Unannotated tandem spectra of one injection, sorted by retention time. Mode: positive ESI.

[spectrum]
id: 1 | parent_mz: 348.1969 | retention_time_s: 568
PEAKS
	85.0584	5
	130.9992	7
	204.1475	7
	219.1771	44
	220.1718	7
	292.1929	5
	302.8844	5
	312.1690	5
	317.1391	11
	320.8989	7
	322.9124	5
	335.1520	25
	336.1522	7
	348.1954	100

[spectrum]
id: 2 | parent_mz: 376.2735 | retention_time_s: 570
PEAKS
	130.9980	12
	149.0123	17
	163.1429	16
	219.1801	12
	320.1935	13
	321.2114	18
	336.8846	18
	338.9010	15
	339.2145	27
	346.3834	14
	351.8916	16
	356.2736	16
	374.3062	22
	376.2751	100

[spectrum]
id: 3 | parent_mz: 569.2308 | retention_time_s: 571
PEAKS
	339.2110	5
	394.0563	7
	407.7896	7
	426.8311	5
	451.1668	4
	467.2021	7
	469.1883	8
	526.1934	4
	569.2296	100

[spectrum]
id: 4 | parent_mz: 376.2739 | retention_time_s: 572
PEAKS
	149.0122	23
	320.8928	20
	321.2086	19
	327.2296	15
	336.9006	12
	337.8802	22
	339.0673	18
	348.7054	20
	352.9232	25
	357.2815	29
	357.7642	46
	376.2732	100

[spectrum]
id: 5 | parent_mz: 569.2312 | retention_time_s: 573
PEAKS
	112.0249	4
	322.8768	3
	339.2195	5
	340.0405	5
	346.3588	4
	346.9271	4
	393.0820	4
	431.3320	4
	469.1739	3
	521.8856	4
	532.4467	5
	569.2319	100

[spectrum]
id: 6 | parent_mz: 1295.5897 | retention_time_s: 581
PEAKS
	659.2888	100
	660.2914	36
	661.2916	8
	977.4259	3
	977.9279	3
	1295.5928	14

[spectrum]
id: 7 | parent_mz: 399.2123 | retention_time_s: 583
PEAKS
	91.0725	6
	147.1168	50
	148.1167	7
	299.2274	8
	305.0491	6
	317.2420	13
	329.3948	7
	331.2168	12
	356.1466	16
	365.1426	29
	366.1660	6
	392.9759	11
	395.1031	6
	399.2117	100

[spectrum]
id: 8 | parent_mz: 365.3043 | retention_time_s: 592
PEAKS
	134.9390	6
	202.9500	8
	226.9518	11
	257.2478	9
	294.2396	7
	301.1995	6
	303.2362	10
	313.2136	10
	322.2334	8
	357.0092	8
	363.1844	6
	363.2810	5
	365.3026	100

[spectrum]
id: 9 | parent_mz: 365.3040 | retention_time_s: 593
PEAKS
	145.1030	5
	162.9701	5
	193.9605	6
	224.1108	4
	258.9284	5
	295.1914	7
	300.8816	5
	303.2032	5
	303.2306	4
	313.2143	7
	314.2149	5
	331.2172	9
	363.2211	5
	365.3022	100

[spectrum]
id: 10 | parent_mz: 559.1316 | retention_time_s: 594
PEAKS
	210.1157	4
	270.2813	5
	292.2544	11
	300.8871	4
	301.2124	55
	302.2113	11
	303.2146	5
	331.2077	4
	557.4908	7
	559.1306	100

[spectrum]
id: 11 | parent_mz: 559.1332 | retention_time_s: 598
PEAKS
	112.0275	15
	131.0029	3
	223.0486	13
	245.1601	35
	341.2355	6
	341.3029	4
	359.2547	3
	378.2883	100
	378.7916	35
	379.2926	8
	380.2934	7
	415.2706	9
	557.4408	20
	559.1255	6

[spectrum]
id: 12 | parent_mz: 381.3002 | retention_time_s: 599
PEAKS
	112.0274	8
	131.0014	6
	223.0515	5
	245.1589	6
	323.2229	4
	341.2365	6
	342.2380	3
	359.2470	6
	360.2488	3
	378.2893	9
	378.7900	18
	379.2892	8
	379.7933	3
	381.2978	100

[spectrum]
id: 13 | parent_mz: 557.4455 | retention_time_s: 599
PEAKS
	112.0284	28
	223.0482	15
	245.1594	28
	323.2240	3
	341.2346	5
	359.2415	3
	378.2888	100
	378.7910	40
	379.2913	18
	380.2910	3
	415.2726	6
	557.4419	23

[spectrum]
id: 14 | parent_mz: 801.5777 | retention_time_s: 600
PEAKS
	323.2260	36
	324.2301	11
	341.2365	81
	342.2405	15
	359.2473	69
	377.2540	11
	397.2623	15
	415.2726	14
	443.2688	100
	444.2719	23
	461.2757	10
	755.5691	27
	756.5676	17
	801.5809	43

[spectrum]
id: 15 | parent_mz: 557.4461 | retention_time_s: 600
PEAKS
	112.0283	100
	131.0024	9
	223.0501	40
	224.0532	6
	245.1600	100
	246.1626	6
	323.2269	14
	341.2359	18
	359.2478	11
	378.2898	89
	378.7906	50
	379.2917	12
	415.2729	20
	557.4437	17

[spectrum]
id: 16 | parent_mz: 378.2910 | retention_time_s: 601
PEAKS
	112.0282	24
	131.0026	8
	149.0150	2
	167.0191	2
	223.0479	12
	245.1567	9
	323.2289	6
	324.2318	4
	340.2609	1
	341.2354	10
	342.2377	2
	359.2456	7
	360.2513	2
	378.2906	100

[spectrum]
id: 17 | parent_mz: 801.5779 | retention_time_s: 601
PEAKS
	184.0767	11
	323.2264	52
	324.2320	11
	341.2352	51
	342.2372	14
	359.2460	44
	360.2535	15
	381.2904	11
	397.2569	10
	443.2673	100
	444.2701	24
	461.2768	12
	755.5722	18
	801.5781	32

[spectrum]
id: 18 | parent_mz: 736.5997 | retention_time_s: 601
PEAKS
	245.1602	6
	378.2903	10
	378.7914	5
	381.2991	100
	382.3009	14
	557.4426	8
	557.9443	4

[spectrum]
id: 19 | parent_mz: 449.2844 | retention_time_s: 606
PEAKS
	345.2310	8
	364.2482	5
	381.2999	100
	381.8419	7
	382.3008	38
	383.3011	8
	403.2778	5
	404.2915	9
	447.2636	5
	447.3154	5

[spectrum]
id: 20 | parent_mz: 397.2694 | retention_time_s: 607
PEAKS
	112.0271	6
	131.0014	12
	149.0112	5
	223.0486	3
	245.1574	5
	323.2256	11
	324.2303	3
	341.2347	13
	342.2386	4
	359.2450	10
	378.2887	100
	378.7902	47
	379.2893	14
	379.7961	4

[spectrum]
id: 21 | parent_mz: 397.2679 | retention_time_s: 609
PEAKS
	112.0263	6
	131.0019	5
	149.0107	5
	223.0479	11
	245.1535	6
	323.2276	5
	341.2375	16
	359.2476	14
	360.2524	5
	378.2896	100
	378.7920	49
	379.2926	16
	379.7935	4
	387.7981	4

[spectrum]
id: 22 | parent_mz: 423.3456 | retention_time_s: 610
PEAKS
	161.0493	8
	371.2631	8
	381.2983	10
	413.2986	9
	423.3436	100

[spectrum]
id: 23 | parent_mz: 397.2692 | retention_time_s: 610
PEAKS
	112.0289	5
	131.0024	7
	149.0119	4
	223.0506	4
	245.1554	3
	323.2257	12
	341.2388	17
	342.2410	6
	359.2502	12
	378.2899	100
	378.7902	44
	379.2920	14
	379.7967	4
	380.2917	6

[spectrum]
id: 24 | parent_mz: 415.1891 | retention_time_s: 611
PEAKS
	172.1212	23
	173.1205	8
	302.8806	8
	362.2376	8
	389.7545	10
	413.2682	10
	415.1919	100

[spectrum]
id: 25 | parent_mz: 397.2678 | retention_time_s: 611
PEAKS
	112.0263	7
	131.0004	9
	149.0134	4
	223.0508	4
	323.2262	12
	341.2387	24
	359.2492	11
	378.2904	100
	378.7926	59
	379.2937	13
	379.7916	6

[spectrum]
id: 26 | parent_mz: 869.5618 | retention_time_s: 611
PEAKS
	158.9665	10
	198.9875	15
	381.2950	32
	382.3081	12
	391.2155	19
	411.2235	11
	465.2491	100
	466.2498	44
	467.2633	13
	511.2542	68
	512.2605	16
	777.5634	13
	778.5596	12
	823.5764	14

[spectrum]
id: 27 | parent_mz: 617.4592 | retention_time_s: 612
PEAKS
	258.2831	4
	274.9208	4
	323.2306	4
	341.2424	4
	360.2548	5
	369.2448	7
	397.2631	5
	485.2187	5
	526.8172	4
	527.2239	6
	615.3844	4
	617.4611	100

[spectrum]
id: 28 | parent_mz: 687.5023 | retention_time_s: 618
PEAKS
	184.0664	6
	305.2218	8
	327.2291	11
	332.2921	9
	369.2489	8
	381.2998	12
	397.2477	8
	418.9608	8
	551.5219	5
	578.7921	8
	684.4115	7
	684.5659	10
	685.4344	26
	687.4977	100

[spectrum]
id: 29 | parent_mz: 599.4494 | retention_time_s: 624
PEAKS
	311.2888	5
	359.2474	4
	410.3274	6
	437.5325	6
	596.4078	7
	597.3915	6
	597.9031	6
	599.4495	100

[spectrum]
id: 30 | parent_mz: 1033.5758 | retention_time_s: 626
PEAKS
	381.3000	10
	382.3185	8
	385.2396	6
	675.2624	100
	676.2594	26
	677.2629	13
	678.2631	6
	733.6837	7
	1033.5813	9

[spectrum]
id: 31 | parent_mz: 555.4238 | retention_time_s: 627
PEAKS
	112.0250	6
	222.9062	6
	240.9193	6
	341.2361	5
	359.2455	10
	378.2895	29
	378.7910	16
	381.2952	6
	387.2939	7
	444.8718	12
	552.3904	8
	553.2508	8
	553.3882	6
	555.4208	100

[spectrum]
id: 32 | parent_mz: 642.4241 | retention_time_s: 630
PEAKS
	240.9289	4
	365.2220	5
	454.2925	6
	458.8435	6
	573.4138	9
	595.2163	6
	639.3635	6
	642.4235	100

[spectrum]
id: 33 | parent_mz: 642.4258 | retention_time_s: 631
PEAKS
	216.9254	3
	240.9272	3
	288.9137	4
	392.8573	3
	430.8522	3
	468.2377	3
	472.1877	3
	573.4173	5
	574.4275	3
	595.3834	5
	611.3275	4
	639.4023	2
	640.4260	4
	642.4252	100

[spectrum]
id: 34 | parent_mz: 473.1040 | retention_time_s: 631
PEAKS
	116.0522	17
	172.1141	31
	173.1190	6
	286.0394	8
	471.1058	100
	473.1032	48

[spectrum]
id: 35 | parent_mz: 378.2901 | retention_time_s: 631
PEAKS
	223.0539	28
	249.1008	24
	290.8940	21
	323.2320	35
	341.2359	33
	378.2883	100

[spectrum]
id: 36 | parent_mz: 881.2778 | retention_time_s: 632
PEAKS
	116.0551	5
	128.1446	5
	172.1140	24
	173.1210	5
	268.0253	7
	286.0305	3
	471.1070	100
	472.1058	32
	473.1026	89
	474.1072	21
	475.0992	11
	475.1795	3
	476.0991	8
	878.5257	4

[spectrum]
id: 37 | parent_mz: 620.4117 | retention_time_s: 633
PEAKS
	181.1673	2
	283.1740	3
	458.8265	3
	464.8165	2
	508.7602	2
	524.8267	2
	551.9789	2
	556.7437	2
	617.4086	2
	617.4662	4
	618.3727	3
	618.4448	3
	618.8732	4
	620.4098	100

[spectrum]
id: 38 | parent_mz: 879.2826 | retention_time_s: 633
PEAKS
	116.0540	10
	118.0589	3
	128.1378	4
	172.1153	21
	268.0221	4
	286.0344	8
	288.0322	5
	467.5221	3
	471.1054	100
	472.1070	18
	473.1017	55
	474.1083	16

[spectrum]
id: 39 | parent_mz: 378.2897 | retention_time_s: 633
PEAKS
	112.0313	28
	295.1918	19
	325.2201	33
	327.7552	29
	331.2112	20
	336.7521	33
	359.2444	17
	378.2915	100

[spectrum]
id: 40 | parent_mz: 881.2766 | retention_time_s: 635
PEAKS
	128.1449	8
	172.1162	17
	173.1150	6
	268.0234	6
	286.0378	11
	288.0352	6
	466.2698	7
	466.5410	6
	471.1056	100
	472.1090	29
	473.1031	52
	474.1032	14
	475.1065	19
	877.5896	6

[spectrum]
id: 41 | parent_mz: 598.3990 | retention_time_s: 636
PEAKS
	530.4899	4
	595.3690	5
	595.4254	3
	598.3971	100

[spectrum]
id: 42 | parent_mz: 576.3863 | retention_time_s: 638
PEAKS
	102.0688	3
	311.3287	3
	360.8448	2
	370.8737	2
	414.8409	2
	460.8383	2
	466.5323	2
	531.2538	3
	534.2374	3
	573.4367	4
	574.4285	2
	576.3832	100

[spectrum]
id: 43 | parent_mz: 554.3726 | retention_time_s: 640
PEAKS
	137.1293	7
	240.9142	5
	308.9137	5
	378.7870	6
	390.2477	6
	394.8454	6
	400.8618	4
	425.8228	10
	462.8148	6
	508.2457	6
	512.8646	6
	551.6312	11
	552.3673	10
	554.3708	100

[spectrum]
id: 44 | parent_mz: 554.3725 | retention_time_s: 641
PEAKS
	243.1541	2
	341.2425	2
	390.2644	2
	476.8027	2
	500.7939	2
	518.3303	2
	551.3466	3
	552.3618	2
	552.6403	3
	554.3738	100

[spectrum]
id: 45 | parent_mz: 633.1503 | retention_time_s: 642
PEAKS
	97.0412	6
	138.0552	10
	226.9494	4
	264.2731	15
	350.2543	5
	424.3314	6
	430.9091	7
	451.7654	7
	493.4337	8
	498.9169	5
	516.4304	6
	598.9088	8
	633.1505	100

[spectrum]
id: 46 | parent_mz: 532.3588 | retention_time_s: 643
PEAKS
	329.2430	5
	416.9008	5
	465.2264	6
	465.2835	4
	529.3953	8
	530.5199	5
	532.3587	100

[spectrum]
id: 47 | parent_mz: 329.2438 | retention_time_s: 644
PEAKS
	240.2623	12
	250.2664	8
	286.2798	14
	287.2927	7
	295.1889	9
	304.2873	5
	313.2059	6
	320.2309	8
	327.3694	5
	329.2432	100

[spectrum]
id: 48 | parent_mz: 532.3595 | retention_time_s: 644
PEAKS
	329.2391	7
	339.8798	4
	395.2262	5
	465.2240	8
	466.2201	6
	529.3902	6
	530.3460	5
	530.3914	3
	530.5153	5
	532.3578	100

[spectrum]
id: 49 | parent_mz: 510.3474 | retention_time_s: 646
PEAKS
	133.0834	5
	166.0977	5
	207.0591	5
	251.1291	5
	286.0476	4
	327.0750	5
	359.7586	4
	472.0965	5
	488.0041	5
	491.0445	5
	507.8525	5
	508.4249	5
	508.5834	100
	510.3432	79

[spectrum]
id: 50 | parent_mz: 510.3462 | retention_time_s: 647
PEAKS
	116.0615	5
	172.1127	7
	212.1467	7
	240.9236	5
	256.2943	4
	449.8074	3
	465.2748	4
	472.1177	3
	473.1017	3
	507.3209	3
	508.5800	69
	510.3474	100

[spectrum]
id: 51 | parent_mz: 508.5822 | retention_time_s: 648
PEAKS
	210.1153	17
	238.8888	14
	316.9763	14
	336.2781	15
	370.8790	13
	372.2794	15
	438.9034	14
	465.2547	12
	505.4136	15
	508.5841	100

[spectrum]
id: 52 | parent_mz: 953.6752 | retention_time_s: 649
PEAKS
	112.0482	9
	184.0994	8
	255.1920	8
	467.5339	5
	491.2121	9
	563.7355	7
	591.4906	10
	953.6725	100

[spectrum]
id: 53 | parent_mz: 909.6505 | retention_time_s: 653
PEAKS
	158.9686	6
	226.9546	4
	259.1768	4
	522.6020	5
	594.4218	5
	816.2466	5
	823.2614	5
	858.0616	4
	888.5517	6
	908.1318	6
	909.6473	100

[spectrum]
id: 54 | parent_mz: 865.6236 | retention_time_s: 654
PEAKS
	146.9793	3
	353.0410	4
	466.5358	4
	471.1169	3
	478.3229	3
	528.1848	3
	613.4834	3
	614.4866	2
	629.6987	4
	684.6652	3
	716.2261	4
	737.4858	3
	863.6224	3
	865.6211	100

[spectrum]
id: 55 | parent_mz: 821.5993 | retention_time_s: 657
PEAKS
	146.9794	3
	162.9473	3
	184.0770	3
	265.2805	3
	290.0396	2
	308.0583	2
	329.2484	2
	466.5468	4
	467.5341	3
	552.5408	2
	563.2247	3
	818.4720	3
	819.4050	3
	821.5950	100

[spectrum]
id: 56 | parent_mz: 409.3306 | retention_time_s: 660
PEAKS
	112.0247	2
	189.0316	2
	301.1402	2
	352.2664	2
	369.2597	2
	387.2806	2
	388.2739	3
	392.3015	2
	406.3270	2
	406.8177	2
	409.3285	100

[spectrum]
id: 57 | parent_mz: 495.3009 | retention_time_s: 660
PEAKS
	226.9477	6
	288.9146	6
	292.9204	4
	423.8635	4
	492.5453	5
	493.5689	4
	495.2996	100

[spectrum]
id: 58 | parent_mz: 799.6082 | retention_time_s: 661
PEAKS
	301.1407	11
	409.3273	17
	410.3319	9
	413.2659	100
	414.2691	20
	415.2677	4

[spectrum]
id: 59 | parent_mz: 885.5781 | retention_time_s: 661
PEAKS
	226.9543	3
	301.1460	5
	413.2670	27
	414.2700	10
	494.5645	5
	495.2991	100
	495.5600	6
	496.2995	37
	497.3068	7
	885.5746	8

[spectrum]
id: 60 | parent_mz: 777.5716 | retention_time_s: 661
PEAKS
	184.0746	14
	307.1234	4
	391.2836	6
	392.3100	5
	393.2957	16
	394.3049	5
	409.3279	5
	413.2701	9
	586.4866	5
	736.2461	4
	777.5688	100

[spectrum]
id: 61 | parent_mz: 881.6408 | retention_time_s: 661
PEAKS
	413.2675	21
	414.2681	6
	471.1030	3
	473.0922	4
	494.5661	4
	495.2993	100
	495.5624	3
	496.3026	32
	497.2993	3

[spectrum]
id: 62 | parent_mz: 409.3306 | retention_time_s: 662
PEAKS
	109.1019	3
	114.0228	3
	131.0036	4
	139.1407	3
	259.1667	2
	352.2654	2
	369.2602	2
	387.2878	2
	406.8217	2
	409.3304	100

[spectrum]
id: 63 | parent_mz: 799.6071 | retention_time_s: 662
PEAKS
	301.1411	9
	409.3256	13
	410.3325	6
	413.2673	100
	414.2695	20

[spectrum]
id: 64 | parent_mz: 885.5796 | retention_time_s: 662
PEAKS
	200.1381	8
	226.9471	6
	283.0186	5
	301.1383	5
	393.2868	9
	413.2650	44
	494.5655	19
	495.2986	100
	495.4064	6
	495.5624	12
	496.3032	23
	497.2979	12
	882.5768	8
	885.5927	13

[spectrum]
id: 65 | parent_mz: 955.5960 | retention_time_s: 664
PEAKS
	369.1938	6
	443.2463	8
	451.3963	5
	466.5272	5
	526.8461	7
	587.3956	6
	593.4935	5
	947.3491	6
	953.5775	7
	953.6726	9
	955.5912	100

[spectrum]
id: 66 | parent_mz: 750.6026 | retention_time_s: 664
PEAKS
	189.0156	4
	301.1402	9
	360.3278	12
	361.3386	9
	362.9263	4
	409.3295	13
	410.3365	6
	413.2656	100
	414.2680	26
	415.2730	11
	614.4454	4
	709.3873	4
	710.3813	5
	711.3770	5

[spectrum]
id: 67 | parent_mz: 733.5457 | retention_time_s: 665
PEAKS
	184.0724	22
	185.0709	6
	391.2998	12
	392.2827	5
	393.2899	9
	399.2134	14
	466.5369	6
	643.2418	8
	649.7217	5
	731.5742	5
	733.5449	100

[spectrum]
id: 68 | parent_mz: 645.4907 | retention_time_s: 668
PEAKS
	240.9195	5
	335.1490	5
	371.1677	5
	398.8609	4
	534.8489	5
	602.8287	6
	642.4301	5
	642.9291	4
	643.5312	8
	645.4943	100

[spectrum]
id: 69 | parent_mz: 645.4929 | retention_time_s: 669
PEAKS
	172.1176	2
	240.9187	3
	312.8793	4
	330.8952	2
	534.8542	3
	551.8197	2
	619.4270	3
	620.9474	3
	640.9883	3
	641.3207	3
	642.3981	2
	642.9244	3
	643.2005	2
	645.4913	100

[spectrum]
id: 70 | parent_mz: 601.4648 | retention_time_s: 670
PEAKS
	129.9849	3
	176.0667	5
	226.9579	4
	233.0764	11
	300.8948	4
	313.7054	5
	465.2186	4
	523.2164	4
	580.6357	5
	598.3939	6
	598.8942	7
	599.4527	7
	599.5424	4
	601.4653	100

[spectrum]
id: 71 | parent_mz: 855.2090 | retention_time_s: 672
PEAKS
	226.9490	6
	466.5339	41
	467.5567	10
	468.5486	8
	562.7913	6
	631.3253	10
	725.5377	8
	760.7812	6
	762.7870	6
	770.7147	7
	778.1815	6
	853.2437	11
	853.6038	8
	855.2010	100

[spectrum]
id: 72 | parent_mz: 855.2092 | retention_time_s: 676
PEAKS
	135.0433	1
	226.9456	2
	466.5375	4
	467.5348	4
	523.2877	2
	540.7930	1
	552.5318	2
	725.5630	2
	758.2351	2
	765.7490	1
	852.5898	1
	853.2242	2
	853.6030	2
	855.2086	100

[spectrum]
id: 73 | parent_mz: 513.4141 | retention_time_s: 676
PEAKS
	242.9305	6
	262.9063	6
	272.2291	6
	306.8889	5
	452.8053	4
	473.1008	7
	509.5806	6
	510.3452	9
	510.5971	10
	510.8483	5
	511.3290	8
	513.4139	100

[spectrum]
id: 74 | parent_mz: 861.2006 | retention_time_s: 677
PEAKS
	294.9436	7
	522.6062	5
	629.7418	6
	694.6825	5
	725.5692	7
	794.4099	6
	857.2077	78
	857.5068	6
	858.2090	100
	859.2065	90
	859.3214	6
	859.5187	8
	859.5741	5
	861.2034	26

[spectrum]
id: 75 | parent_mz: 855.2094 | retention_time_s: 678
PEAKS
	242.9236	2
	285.1821	1
	463.8026	1
	466.5379	4
	467.5414	2
	762.7592	1
	806.7954	1
	808.8028	1
	831.5458	1
	852.0518	2
	852.3463	1
	853.2191	1
	853.6024	2
	855.2056	100

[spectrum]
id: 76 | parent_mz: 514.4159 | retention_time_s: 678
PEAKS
	381.2935	14
	402.8460	12
	450.8241	14
	451.8332	18
	471.1028	14
	511.7952	18
	514.4170	100

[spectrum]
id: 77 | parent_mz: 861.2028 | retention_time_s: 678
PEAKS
	226.9479	10
	294.9361	7
	419.2670	7
	466.5423	5
	642.7571	6
	725.5546	6
	726.5490	6
	777.2432	6
	857.2076	61
	858.2059	100
	858.3388	6
	859.2043	55
	859.6107	6
	861.2084	12

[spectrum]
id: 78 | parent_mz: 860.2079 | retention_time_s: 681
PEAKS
	151.1512	8
	226.9528	10
	264.2689	8
	467.5219	5
	471.0963	7
	520.5106	7
	856.2111	35
	857.2083	100
	857.3263	5
	858.2018	67
	858.6104	7
	860.2043	21

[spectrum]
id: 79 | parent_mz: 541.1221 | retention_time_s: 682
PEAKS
	510.8416	7
	523.4944	6
	541.1210	100

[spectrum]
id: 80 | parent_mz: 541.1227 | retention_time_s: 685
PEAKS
	129.9837	1
	149.0398	1
	169.0475	1
	225.0453	1
	256.2639	1
	281.0543	1
	308.8959	1
	344.9669	1
	513.8608	1
	537.4185	1
	537.6161	1
	539.1497	1
	541.1200	100

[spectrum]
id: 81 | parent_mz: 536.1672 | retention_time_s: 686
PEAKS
	167.0536	39
	223.0568	44
	265.9653	37
	281.0538	89
	284.3323	41
	299.0584	87
	300.0615	39
	326.9653	45
	344.9756	38
	503.1040	100
	504.1073	47
	519.1401	37
	520.1347	52
	532.8644	38

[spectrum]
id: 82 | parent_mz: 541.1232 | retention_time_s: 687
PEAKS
	136.9261	1
	335.8370	1
	351.0087	1
	434.2786	1
	470.2970	1
	526.0975	1
	528.1521	1
	534.0781	1
	537.5997	1
	538.6037	1
	541.1224	100

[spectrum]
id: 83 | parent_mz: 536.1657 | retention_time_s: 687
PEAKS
	239.0923	24
	281.0521	38
	282.0537	19
	299.0632	100
	301.0628	19
	415.0382	34
	416.0299	19
	503.1046	58
	504.1155	20
	505.1086	28
	519.1277	36
	520.1338	23
	521.1373	18
	536.1682	23

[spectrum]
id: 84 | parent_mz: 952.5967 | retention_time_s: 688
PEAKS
	149.0436	4
	267.0421	5
	390.2954	4
	591.4935	16
	706.1981	5
	727.5270	5
	884.6059	100
	885.6136	47
	886.6146	16
	887.6181	5
	906.5979	10
	907.6001	8
	908.5883	5
	952.5923	18

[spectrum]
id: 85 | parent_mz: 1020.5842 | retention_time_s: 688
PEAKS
	205.0065	7
	439.2816	5
	856.3575	5
	884.6087	100
	885.6108	44
	886.6105	20
	887.6013	6
	906.5955	5
	907.6168	7
	952.5729	5
	954.7842	6
	974.5898	4
	974.6749	4
	975.5605	5

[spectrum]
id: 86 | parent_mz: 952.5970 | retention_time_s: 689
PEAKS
	267.0415	4
	591.4922	4
	592.4949	3
	704.5464	4
	726.5188	4
	884.6048	100
	885.6093	59
	886.6136	15
	887.6221	4
	906.5848	10
	952.5902	16

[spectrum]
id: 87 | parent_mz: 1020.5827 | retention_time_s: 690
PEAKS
	429.2789	5
	508.6001	7
	522.5974	6
	620.5152	6
	865.8453	6
	884.6038	100
	884.7198	10
	885.6097	49
	886.6210	17
	887.6187	9
	906.5968	6
	974.5645	5
	974.6276	5
	975.5804	10

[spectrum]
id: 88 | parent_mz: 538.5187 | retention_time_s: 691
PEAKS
	149.0381	27
	281.0539	61
	282.0453	37
	299.0639	76
	300.0591	42
	302.0582	38
	503.1074	50
	519.1365	28
	520.5123	29
	536.1671	33
	536.6084	100
	536.8656	39

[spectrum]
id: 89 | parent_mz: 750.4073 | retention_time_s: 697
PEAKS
	241.9115	8
	430.8449	7
	580.7388	9
	605.5468	9
	695.3510	11
	709.3805	100
	710.3745	42
	711.3784	65
	712.3834	18
	713.3860	10
	714.3697	8
	746.5654	10
	748.4334	10
	750.4075	7

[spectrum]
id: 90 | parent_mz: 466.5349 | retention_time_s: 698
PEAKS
	116.0532	4
	129.9890	4
	172.1093	3
	197.9779	3
	240.2719	4
	242.2818	3
	265.9609	5
	337.0468	4
	464.2960	3
	466.5332	100

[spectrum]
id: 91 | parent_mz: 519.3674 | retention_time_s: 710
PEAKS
	270.3214	19
	322.8778	26
	344.9711	26
	381.2953	56
	385.1840	22
	516.4971	29
	517.3669	52
	519.3645	100

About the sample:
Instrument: maXis
Method: C18 reversed-phase UPLC, maXis Q-TOF, positive ESI
Time: baseline (visit 1)
Clinical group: chronic periodontitis
Project: Periodontitis
Accession: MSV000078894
